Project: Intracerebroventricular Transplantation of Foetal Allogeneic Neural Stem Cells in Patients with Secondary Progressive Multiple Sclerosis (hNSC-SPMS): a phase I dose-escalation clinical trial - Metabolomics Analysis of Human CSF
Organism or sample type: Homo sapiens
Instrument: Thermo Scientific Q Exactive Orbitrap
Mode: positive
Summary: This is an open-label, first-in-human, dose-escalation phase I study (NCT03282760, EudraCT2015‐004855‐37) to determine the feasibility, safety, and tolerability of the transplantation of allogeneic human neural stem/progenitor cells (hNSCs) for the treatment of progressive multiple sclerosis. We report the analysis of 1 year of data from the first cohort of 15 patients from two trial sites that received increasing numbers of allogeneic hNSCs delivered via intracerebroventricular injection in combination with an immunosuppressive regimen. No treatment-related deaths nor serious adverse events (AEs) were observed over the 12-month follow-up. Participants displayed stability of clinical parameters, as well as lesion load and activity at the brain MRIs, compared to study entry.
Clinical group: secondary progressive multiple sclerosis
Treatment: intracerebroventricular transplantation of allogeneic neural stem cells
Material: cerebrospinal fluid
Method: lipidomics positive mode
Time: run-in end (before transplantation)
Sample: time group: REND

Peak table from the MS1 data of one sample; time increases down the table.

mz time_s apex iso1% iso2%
288.9919 106 2.7e4 - -
368.0713 106 2.3e4 - -
642.2093 107 2.7e4 - -
695.3570 108 2.1e5 - -
313.2733 108 1.8e5 - -
496.3398 108 1.1e5 - -
521.1174 108 9.7e4 37 -
331.2834 108 6.6e4 - -
347.1213 108 4.1e4 - -
269.2473 108 3.9e4 - -
512.4152 108 3.4e4 - -
175.0640 108 2.8e4 - -
341.0533 109 1.6e5 - -
125.1001 109 1.3e5 - -
374.0790 109 1.1e5 - -
536.1651 109 8.9e4 - -
172.1331 109 7.1e4 - -
468.3891 109 6.1e4 - -
610.2381 109 5.9e4 - -
269.9776 109 5.0e4 - -
762.1785 109 4.9e4 - -
285.0665 109 3.7e4 - -
354.2846 111 9.5e4 - -
204.1166 111 5.3e4 - -
290.2686 111 4.8e4 - -
371.3157 111 4.1e4 - -
139.1228 111 3.8e4 - -
424.3632 111 3.7e4 - -
209.0807 111 3.6e4 - -
522.3551 112 1.1e5 - -
203.0930 112 3.7e4 - -
237.1007 112 2.8e4 - -
405.1063 113 1.1e5 - -
370.9029 113 9.5e4 - -
422.1329 113 9.1e4 - -
570.4575 113 4.2e4 - -
614.4826 113 3.0e4 - -
285.2420 114 1.8e5 - -
265.0895 114 1.3e5 - -
385.2430 114 1.2e5 - -
308.0256 114 1.1e5 - -
265.0186 114 1.1e5 - -
288.0787 114 1.0e5 - -
482.4043 114 9.7e4 - -
153.0208 114 9.1e4 - -
253.0165 114 7.9e4 - -
303.2526 114 7.8e4 - -
289.0760 114 7.8e4 - -
255.1076 114 7.1e4 - -
433.0836 114 7.1e4 - -
526.4314 114 7.0e4 - -
670.2425 114 5.6e4 - -
329.0354 114 5.5e4 - -
247.0117 114 3.7e4 - -
253.9964 114 3.5e4 - -
140.9856 114 2.7e4 - -
343.0893 115 2.1e5 - -
267.0342 115 2.1e5 - -
192.0911 115 2.0e5 - -
229.0188 115 2.0e5 - -
249.0575 115 1.9e5 - -
174.0401 115 1.9e5 - -
284.0289 115 1.8e5 - -
505.0850 115 1.8e5 39 -
250.0555 115 1.8e5 - -
208.0312 115 1.7e5 - -
230.0005 115 1.7e5 - -
213.0608 115 1.6e5 - -
242.0727 115 1.5e5 - -
266.0692 115 1.5e5 - -
541.1235 115 1.5e5 - -
359.0626 115 1.4e5 - -
286.0993 115 1.4e5 - -
133.0133 115 1.3e5 - -
243.0709 115 1.3e5 - -
266.0866 115 1.3e5 - -
230.9805 115 1.2e5 - -
192.9798 115 1.2e5 - -
303.0547 115 1.2e5 - -
522.2041 115 1.1e5 - -
252.0348 115 1.1e5 - -
287.0966 115 1.1e5 - -
171.0138 115 1.1e5 - -
177.1249 115 1.1e5 - -
152.0235 115 1.0e5 - -
153.0033 115 1.0e5 - -
252.1482 115 9.9e4 - -
542.1220 115 9.8e4 - -
535.1993 115 9.7e4 - -
230.9981 115 9.5e4 - -
170.0341 115 8.9e4 - -
208.0398 115 8.2e4 - -
267.9978 115 7.5e4 - -
134.6391 115 7.3e4 - -
324.9862 115 7.1e4 - -
147.0624 115 6.8e4 - -
345.0674 115 6.4e4 - -
235.1177 115 6.3e4 - -
269.0866 115 6.3e4 - -
375.0769 115 6.3e4 - -
